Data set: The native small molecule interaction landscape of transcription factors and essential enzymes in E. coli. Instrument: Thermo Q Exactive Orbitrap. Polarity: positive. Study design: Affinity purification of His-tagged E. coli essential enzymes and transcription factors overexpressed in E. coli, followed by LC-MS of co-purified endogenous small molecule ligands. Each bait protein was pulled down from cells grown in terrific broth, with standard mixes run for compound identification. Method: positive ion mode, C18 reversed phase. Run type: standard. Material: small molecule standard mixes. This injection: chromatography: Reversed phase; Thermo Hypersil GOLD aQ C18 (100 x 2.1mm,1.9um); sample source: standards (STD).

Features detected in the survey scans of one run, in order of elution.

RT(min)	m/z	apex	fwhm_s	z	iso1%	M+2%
4.44	287.222	6.6e4	5	-	-	-
4.44	231.138	3.4e4	10	-	-	-
4.46	318.281	1.0e5	6	-	-	-
4.46	430.889	9.7e4	5	-	-	-
4.46	272.259	9.1e4	10	-	-	-
4.46	432.886	8.2e4	4	-	-	-
4.46	221.190	7.7e4	11	-	-	-
4.46	254.248	6.0e4	6	-	-	-
4.46	428.892	5.9e4	4	-	-	-
4.46	306.279	4.8e4	9	-	-	-
4.46	183.175	3.2e4	112	-	-	-
4.46	317.285	2.7e4	5	-	-	-
4.47	301.110	2.4e5	5	-	-	-
4.47	406.353	2.4e5	7	1	27	-
4.47	362.327	2.0e5	6	1	21	-
4.47	318.301	1.9e5	10	1	20	-
4.47	313.179	1.3e5	5	-	-	-
4.47	263.094	1.3e5	6	-	-	-
4.47	532.874	1.0e5	5	-	-	-
4.47	192.979	8.9e4	5	-	-	-
4.47	277.110	6.9e4	7	-	-	-
4.47	343.190	6.5e4	6	-	-	-
4.47	338.179	6.3e4	4	-	-	-
4.47	620.365	5.3e4	6	-	-	-
4.47	383.182	5.2e4	5	-	-	-
4.47	437.011	4.2e4	4	-	-	-
4.47	530.859	4.0e4	5	-	-	-
4.47	365.231	3.8e4	39	-	-	-
4.47	288.254	3.7e4	10	-	-	-
4.47	382.186	3.6e4	4	-	-	-
4.47	299.201	3.0e4	5	-	-	-
4.47	660.309	2.8e4	45	-	-	-
4.47	388.118	2.7e4	9	-	-	-
4.47	415.232	2.6e4	11	-	-	-
4.49	223.064	2.8e5	7	-	-	-
4.49	253.199	2.7e5	5	-	-	-
4.49	290.213	2.3e5	6	1	15	-
4.49	518.386	2.3e5	4	-	-	-
4.49	450.379	2.1e5	6	1	26	-
4.49	549.338	2.0e5	4	-	-	-
4.49	351.111	2.0e5	4	-	-	-
4.49	345.120	1.9e5	5	-	-	-
4.49	329.105	1.9e5	5	-	-	-
4.49	346.118	1.7e5	4	-	-	-
4.49	379.124	1.7e5	4	-	-	-
4.49	374.139	1.5e5	4	-	-	-
4.49	447.040	1.5e5	4	-	-	-
4.49	225.043	1.4e5	6	-	-	-
4.49	494.405	1.4e5	6	-	-	-
4.49	339.176	1.3e5	6	-	-	-
4.49	337.075	1.3e5	6	-	-	-
4.49	319.120	1.0e5	4	-	-	-
4.49	173.962	1.0e5	6	-	-	-
4.49	294.172	9.9e4	4	-	-	-
4.49	422.186	9.6e4	4	-	-	-
4.49	289.217	8.1e4	6	-	-	-
4.49	272.191	7.7e4	4	-	-	-
4.49	317.194	7.7e4	4	-	-	-
4.49	287.203	7.5e4	6	-	-	-
4.49	281.051	7.0e4	6	-	-	-
4.49	332.128	6.8e4	4	-	-	-
4.49	369.097	6.7e4	4	-	-	-
4.49	604.369	6.4e4	4	-	-	-
4.49	231.159	6.0e4	6	-	-	-
4.49	334.220	5.9e4	5	-	-	-
4.49	241.038	5.8e4	8	-	-	-
4.49	309.184	5.7e4	5	-	-	-
4.49	353.194	5.6e4	21	-	-	-
4.49	335.221	5.2e4	50	-	-	-
4.49	353.251	5.2e4	67	-	-	-
4.49	336.218	5.1e4	4	-	-	-
4.49	302.079	4.8e4	5	-	-	-
4.49	289.159	4.4e4	4	-	-	-
4.49	285.147	4.4e4	6	-	-	-
4.49	304.229	4.2e4	4	-	-	-
4.49	342.194	4.1e4	4	-	-	-
4.49	227.022	4.0e4	9	-	-	-
4.49	225.061	3.3e4	6	-	-	-
4.49	694.906	3.3e4	11	-	-	-
4.49	333.225	3.2e4	4	-	-	-
4.49	357.206	3.1e4	10	-	-	-
4.49	349.236	3.0e4	89	-	-	-
4.49	243.159	3.0e4	4	-	-	-
4.49	339.216	2.9e4	32	-	-	-
4.51	445.115	3.0e5	5	1	22	-
4.51	417.345	2.8e5	5	1	26	-
4.51	359.241	2.7e5	5	-	-	-
4.51	209.154	2.3e5	8	1	13	-
4.51	367.209	1.9e5	5	-	-	-
4.51	327.217	9.1e4	5	-	-	-
4.51	345.227	5.7e4	6	-	-	-
4.51	538.432	5.2e4	5	-	-	-
4.51	313.077	4.6e4	7	-	-	-
4.51	300.061	4.0e4	10	-	-	-
4.51	224.063	3.8e4	6	-	-	-
4.51	301.059	2.8e4	9	-	-	-
4.53	448.151	2.1e5	4	1	28	-
4.53	315.217	1.9e5	5	-	-	-
4.53	327.078	1.9e5	5	-	-	-
4.53	355.209	1.8e5	5	-	-	-
4.53	443.183	1.6e5	5	-	-	-
4.53	244.264	1.4e5	9	-	-	-
4.53	212.237	8.5e4	6	-	-	-
4.53	257.175	5.4e4	8	-	-	-
4.53	716.276	5.3e4	5	-	-	-
4.53	449.124	4.1e4	12	-	-	-
4.53	238.063	3.5e4	26	-	-	-
4.53	255.196	3.0e4	121	-	-	-
4.54	427.118	1.4e5	5	1	31	-
4.54	275.185	1.0e5	5	-	-	-
4.54	273.102	9.4e4	4	-	-	-
4.54	291.196	8.4e4	8	-	-	-
4.54	263.164	8.4e4	8	-	-	-
4.54	259.169	2.9e4	13	-	-	-
4.54	273.149	2.8e4	8	-	-	-
4.56	203.107	2.0e5	6	-	-	-
4.56	161.096	1.9e5	6	-	-	-
4.56	299.162	1.4e5	4	-	-	-
4.56	311.221	5.2e4	34	-	-	-
4.56	238.144	4.9e4	3	-	-	-
4.56	186.185	4.9e4	4	-	-	-
4.56	351.216	4.5e4	42	-	-	-
4.56	159.117	3.4e4	12	-	-	-
4.56	417.140	2.8e4	8	-	-	-
4.56	383.242	2.6e4	8	-	-	-
4.58	296.222	2.3e5	4	1	24	-
4.58	291.159	1.2e5	7	-	-	-
4.58	257.151	7.7e4	5	-	-	-
4.58	301.178	7.1e4	9	-	-	-
4.58	298.274	6.5e4	6	-	-	-
4.58	217.157	6.2e4	4	-	-	-
4.58	251.201	5.8e4	33	-	-	-
4.58	338.267	4.3e4	11	-	-	-
4.58	353.106	3.4e4	9	-	-	-
4.58	295.928	2.7e4	8	-	-	-
4.58	299.222	2.6e4	30	-	-	-
4.60	288.290	1.6e5	8	-	-	-
4.60	319.079	8.6e4	7	-	-	-
4.60	466.129	7.4e4	14	-	-	-
4.60	578.181	3.4e4	4	-	-	-
4.60	395.242	2.6e4	4	-	-	-
4.62	451.214	2.4e5	4	-	-	-
4.62	317.173	7.8e4	11	-	-	-
4.62	270.316	4.7e4	9	-	-	-
4.62	186.222	4.4e4	8	-	-	-
4.62	368.129	3.6e4	6	-	-	-
4.64	327.253	8.1e4	14	-	-	-
4.64	604.312	4.0e4	4	-	-	-
4.64	341.233	3.3e4	24	-	-	-
4.64	294.243	3.1e4	16	-	-	-
4.65	535.198	1.6e5	5	1	39	-
4.65	219.138	8.9e4	6	-	-	-
4.65	167.034	7.7e4	6	-	-	-
4.65	200.237	6.2e4	10	-	-	-
4.65	367.246	5.2e4	23	-	-	-
4.65	301.237	3.0e4	4	-	-	-
4.67	313.132	1.9e5	6	1	17	-
4.67	240.232	1.6e5	7	-	-	-
4.67	343.295	1.5e5	6	1	20	-
4.67	355.267	1.2e5	65	1	29	-
4.67	455.385	8.5e4	5	-	-	-
4.67	287.221	5.6e4	6	-	-	-
4.67	212.970	4.0e4	5	-	-	-
4.67	171.063	3.5e4	166	-	-	-
4.67	203.143	3.4e4	84	-	-	-
4.69	391.146	2.9e5	5	1	18	-
4.69	217.988	2.6e5	5	-	-	-
4.69	356.128	2.5e5	5	1	26	-
4.69	329.105	2.4e5	9	1	18	16
4.69	463.360	2.3e5	4	-	-	-
4.69	556.280	2.3e5	4	-	-	-
4.69	515.267	2.1e5	4	-	-	-
4.69	176.984	2.0e5	5	-	-	-
4.69	329.175	2.0e5	7	1	22	-
4.69	407.119	1.9e5	5	1	17	-
4.69	180.935	1.6e5	5	-	-	-
4.69	295.169	1.6e5	4	-	-	-
4.69	193.002	1.6e5	5	-	-	-
4.69	188.968	1.6e5	5	-	-	-
4.69	564.213	1.5e5	4	1	39	-
4.69	531.276	1.4e5	4	-	-	-
4.69	222.990	1.4e5	5	-	-	-
4.69	284.089	1.2e5	5	-	-	-
4.69	506.269	1.1e5	4	-	-	-
4.69	214.253	1.1e5	15	-	-	-
4.69	203.972	1.1e5	5	-	-	-
4.69	375.169	1.1e5	4	-	-	-
4.69	189.967	1.1e5	4	-	-	-
4.69	210.975	1.0e5	6	-	-	-
4.69	235.188	1.0e5	5	-	-	-
4.69	188.984	9.9e4	4	-	-	-
4.69	194.960	9.8e4	4	-	-	-
4.69	173.962	9.4e4	6	-	-	-
4.69	162.969	8.8e4	5	-	-	-
4.69	345.159	8.7e4	5	-	-	-
4.69	253.198	8.3e4	4	-	-	-
4.69	159.014	8.2e4	5	-	-	-
4.69	601.168	7.7e4	4	-	-	-
4.69	285.099	7.6e4	4	-	-	-
4.69	177.024	7.3e4	5	-	-	-
4.69	551.245	7.2e4	4	-	-	-
4.69	366.262	7.1e4	6	-	-	-
4.69	447.040	7.1e4	5	-	-	-
4.69	231.967	6.3e4	4	-	-	-
4.69	351.087	6.0e4	6	-	-	-
4.69	372.079	5.9e4	5	-	-	-
4.69	193.962	5.3e4	4	-	-	-
4.69	313.201	5.3e4	6	-	-	-
4.69	267.135	5.1e4	5	-	-	-
4.69	160.990	4.9e4	17	-	-	-
4.69	397.090	4.8e4	5	-	-	-
4.69	346.144	4.8e4	5	-	-	-
4.69	178.985	4.8e4	4	-	-	-
4.69	374.076	4.4e4	4	-	-	-
4.69	283.099	4.4e4	5	-	-	-
4.69	182.932	4.2e4	6	-	-	-
4.69	367.264	3.0e4	89	-	-	-
4.69	459.062	2.9e4	4	-	-	-
4.69	224.990	2.8e4	4	-	-	-
4.69	293.136	2.6e4	53	-	-	-
4.71	198.946	7.0e4	7	-	-	-
4.71	326.269	4.3e4	7	-	-	-
4.71	301.285	4.3e4	9	-	-	-
4.71	212.961	3.2e4	5	-	-	-
4.71	377.268	2.8e4	29	-	-	-
4.71	344.228	2.6e4	39	-	-	-
4.72	359.053	5.4e4	8	-	-	-
4.72	365.136	5.3e4	5	-	-	-
4.72	381.226	4.3e4	25	-	-	-
4.72	414.301	2.9e4	9	-	-	-
4.74	337.071	2.1e5	9	1	24	-
4.74	288.253	1.4e5	7	-	-	-
4.74	310.236	3.0e4	4	-	-	-
4.76	291.230	7.3e4	8	-	-	-
4.76	431.156	5.3e4	11	-	-	-
4.76	317.211	4.5e4	9	-	-	-
4.76	243.196	3.4e4	37	-	-	-
4.76	417.140	3.3e4	12	-	-	-
4.76	287.164	2.6e4	24	-	-	-
4.78	267.172	6.7e4	6	-	-	-
4.78	207.175	5.2e4	59	-	-	-
4.78	335.166	4.0e4	10	-	-	-
4.78	289.154	3.4e4	7	-	-	-
4.78	270.251	3.1e4	7	-	-	-
4.78	225.111	3.0e4	52	-	-	-
4.80	223.097	6.5e4	7	-	-	-
4.80	372.233	4.6e4	12	-	-	-
4.80	244.227	2.7e4	4	-	-	-
4.82	353.118	2.0e5	4	1	23	-
4.82	335.126	1.7e5	6	-	-	-
4.82	313.144	1.4e5	6	-	-	-
4.82	221.154	9.5e4	8	-	-	-
4.82	310.201	7.0e4	7	-	-	-
4.83	200.201	2.7e5	6	1	13	-
4.83	261.222	3.5e4	93	-	-	-
4.85	163.039	2.2e5	7	1	9	-
4.85	191.086	2.0e5	6	-	-	-
4.85	150.027	1.6e5	7	-	-	-
4.85	181.050	1.3e5	7	-	-	-
4.85	228.269	8.0e4	22	-	-	-
4.85	579.294	6.2e4	4	-	-	-
4.85	363.112	6.0e4	7	-	-	-
4.85	406.108	5.5e4	7	-	-	-
4.85	420.088	4.8e4	7	-	-	-
4.85	324.217	4.5e4	7	-	-	-
4.85	264.873	3.0e4	78	-	-	-
4.87	315.196	1.3e5	7	-	-	-
4.87	383.205	6.7e4	7	-	-	-
4.87	361.223	4.4e4	4	-	-	-
4.87	239.095	4.2e4	6	-	-	-
4.87	186.149	3.1e4	81	-	-	-
4.87	336.252	3.0e4	10	-	-	-
4.89	271.227	2.3e5	9	1	16	-
4.89	293.209	2.1e5	11	1	17	-
4.89	285.243	2.0e5	9	1	18	-
4.89	296.259	1.9e5	16	-	-	-
4.89	304.300	1.8e5	10	1	24	-
4.89	233.154	1.3e5	7	-	-	-
4.89	301.238	6.0e4	6	-	-	-
4.89	318.241	5.9e4	16	-	-	-
4.89	315.253	4.7e4	9	-	-	-
4.89	633.365	3.6e4	4	-	-	-
4.89	217.195	3.2e4	51	-	-	-
4.91	280.264	2.1e5	17	1	21	-
4.91	273.185	5.7e4	9	-	-	-
4.91	320.257	4.4e4	14	-	-	-
4.91	399.327	3.2e4	6	-	-	-
4.93	299.062	2.5e5	8	-	-	-
4.93	297.083	1.7e5	9	-	-	-
4.93	219.175	1.4e5	9	1	15	-
4.93	372.275	9.5e4	9	1	32	-
4.93	411.095	7.4e4	4	-	-	-
4.93	394.257	5.6e4	8	-	-	-
4.93	300.061	4.8e4	9	-	-	-
4.93	299.163	4.6e4	9	-	-	-
4.93	313.078	4.4e4	8	-	-	-
4.93	301.059	3.4e4	6	-	-	-
4.93	298.082	3.1e4	8	-	-	-
4.93	181.071	2.8e4	10	-	-	-
4.93	395.260	2.7e4	24	-	-	-
4.93	356.070	2.6e4	7	-	-	-
4.95	395.241	1.1e5	7	-	-	-
4.95	399.251	8.5e4	6	-	-	-
4.95	355.249	6.2e4	7	-	-	-
4.95	373.259	4.2e4	7	-	-	-
4.95	227.023	2.8e4	10	-	-	-
4.98	349.182	5.6e4	13	-	-	-
5.00	191.143	2.9e5	7	1	13	-
5.00	206.167	2.0e5	6	-	-	-
5.02	519.145	6.1e4	8	-	-	-
5.02	339.289	4.2e4	22	-	-	-
5.02	379.247	3.3e4	46	-	-	-
5.04	257.211	6.7e4	8	-	-	-
5.04	297.204	5.9e4	7	-	-	-
5.04	244.227	5.3e4	10	-	-	-
5.06	310.238	1.6e5	6	-	-	-
5.06	181.086	9.5e4	10	-	-	-
5.06	311.241	5.5e4	33	-	-	-
5.06	474.143	5.5e4	4	-	-	-
5.06	323.241	2.7e4	69	-	-	-
5.08	269.131	1.2e5	6	-	-	-
5.08	165.091	1.1e5	7	-	-	-
5.08	291.113	8.8e4	6	-	-	-
5.08	362.927	3.2e4	17	-	-	-
5.08	158.964	2.8e4	7	-	-	-
5.09	257.151	1.2e5	6	-	-	-
5.09	252.196	7.5e4	6	-	-	-
5.11	381.243	1.3e5	6	-	-	-
5.11	337.256	7.8e4	108	-	-	-
5.11	247.227	4.6e4	6	-	-	-
5.11	395.278	3.4e4	32	-	-	-
5.13	243.138	1.4e5	6	-	-	-
5.13	604.386	6.8e4	4	-	-	-
5.13	214.217	4.0e4	16	-	-	-
5.13	358.285	3.3e4	12	-	-	-
5.13	265.120	3.2e4	4	-	-	-
5.13	233.190	2.9e4	97	-	-	-
5.13	415.283	2.6e4	4	-	-	-
5.15	258.243	1.8e5	7	-	-	-
5.15	304.249	1.3e5	6	-	-	-
5.15	387.147	1.0e5	6	-	-	-
5.15	259.169	4.2e4	12	-	-	-
5.15	357.299	2.9e4	14	-	-	-
5.15	329.269	2.7e4	8	-	-	-
5.17	258.280	2.9e5	8	1	17	-
5.17	287.222	1.6e5	8	1	19	11
5.17	358.197	1.3e5	6	-	-	-
5.17	298.347	7.4e4	10	-	-	-
5.17	226.159	5.8e4	7	-	-	-
5.17	409.257	3.2e4	14	-	-	-
5.17	273.206	2.9e4	31	-	-	-
5.19	425.215	3.0e5	7	1	21	-
5.19	403.234	2.2e5	6	1	20	-
5.19	282.280	1.9e5	11	1	21	-
5.19	329.160	1.1e5	6	-	-	-
5.19	235.206	7.0e4	55	-	-	-
5.19	437.226	5.8e4	10	-	-	-
5.19	361.223	4.2e4	6	-	-	-
5.19	280.236	3.0e4	50	-	-	-
5.22	226.952	1.9e5	12	-	-	-
5.22	738.444	1.6e5	4	1	47	-
5.22	743.399	4.9e4	4	-	-	-
5.22	282.884	3.2e4	65	-	-	-
5.22	193.131	3.0e4	14	-	-	-
5.22	409.294	2.8e4	41	-	-	-
5.22	363.197	2.6e4	10	-	-	-
5.24	319.225	7.7e4	22	-	-	-
5.24	264.196	2.9e4	4	-	-	-
5.26	226.098	3.4e4	7	-	-	-
5.26	390.285	3.1e4	9	-	-	-
5.26	329.211	2.6e4	4	-	-	-
5.28	261.185	8.9e4	7	-	-	-
5.28	271.209	2.6e4	42	-	-	-
5.30	324.290	5.1e4	11	-	-	-
5.30	372.348	4.8e4	4	-	-	-
5.30	308.295	4.3e4	10	-	-	-
5.30	316.285	3.1e4	8	-	-	-
5.30	325.256	2.7e4	44	-	-	-
5.32	223.206	5.9e4	124	-	-	-
5.32	766.439	4.8e4	6	-	-	-
5.32	354.337	4.0e4	4	-	-	-
5.34	371.327	1.3e5	9	1	23	-
5.34	253.216	1.2e5	52	-	-	-
5.34	268.264	7.9e4	9	-	-	-
5.35	387.322	7.3e4	8	-	-	-
5.35	225.222	4.9e4	24	-	-	-
5.35	397.332	2.9e4	27	-	-	-
5.37	436.327	8.7e4	10	1	26	-
5.37	473.220	4.7e4	4	-	-	-
5.37	329.269	4.2e4	24	-	-	-
5.37	287.131	3.3e4	4	-	-	-
5.37	256.236	2.6e4	39	-	-	-
5.39	321.241	2.3e5	22	1	17	-
5.39	299.258	1.8e5	12	1	18	-
5.39	373.098	4.0e4	18	-	-	-
5.39	281.051	3.6e4	15	-	-	-
5.39	219.211	3.5e4	72	-	-	-
5.39	429.089	3.1e4	7	-	-	-
5.39	313.078	2.9e4	8	-	-	-
5.39	357.067	2.8e4	9	-	-	-
